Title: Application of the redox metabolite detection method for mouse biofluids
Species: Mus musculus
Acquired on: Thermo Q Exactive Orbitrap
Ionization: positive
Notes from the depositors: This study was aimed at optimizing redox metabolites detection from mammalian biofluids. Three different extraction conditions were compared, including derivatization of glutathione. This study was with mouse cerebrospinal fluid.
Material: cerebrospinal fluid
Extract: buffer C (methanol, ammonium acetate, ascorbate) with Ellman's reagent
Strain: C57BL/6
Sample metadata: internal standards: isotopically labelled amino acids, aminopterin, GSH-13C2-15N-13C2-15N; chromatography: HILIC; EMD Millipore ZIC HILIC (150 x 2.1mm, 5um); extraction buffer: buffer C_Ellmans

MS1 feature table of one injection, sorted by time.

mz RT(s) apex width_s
139.018 989 8.7e4 12
125.038 989 4.1e4 62
244.933 989 2.2e4 9
174.112 989 2.0e4 38
312.228 991 2.9e4 131
169.097 991 2.0e4 12
240.096 992 2.3e4 72
179.990 992 2.0e4 35
400.883 992 1.9e4 12
184.133 994 1.8e4 45
187.133 994 1.8e4 48
139.018 995 8.2e4 12
475.953 995 2.9e4 38
140.082 995 1.9e4 11
499.204 995 1.9e4 14
209.165 997 2.8e4 50
362.209 997 2.5e4 21
417.238 997 2.3e4 87
210.112 997 2.2e4 66
169.170 997 2.2e4 18
539.162 997 2.0e4 11
212.164 998 3.3e4 291
217.107 998 2.7e4 38
273.253 1000 2.3e4 62
294.206 1000 2.2e4 118
300.923 1000 2.2e4 26
164.107 1000 1.7e4 41
138.055 1001 3.4e4 268
437.345 1001 2.1e4 14
442.938 1001 1.9e4 9
459.975 1001 1.8e4 21
240.180 1001 1.7e4 9
708.488 1003 3.2e4 8
462.296 1003 2.7e4 39
300.201 1003 2.4e4 21
480.233 1003 2.1e4 15
116.002 1004 1.9e4 15
516.979 1004 1.8e4 23
156.102 1006 2.6e4 84
314.146 1006 2.4e4 27
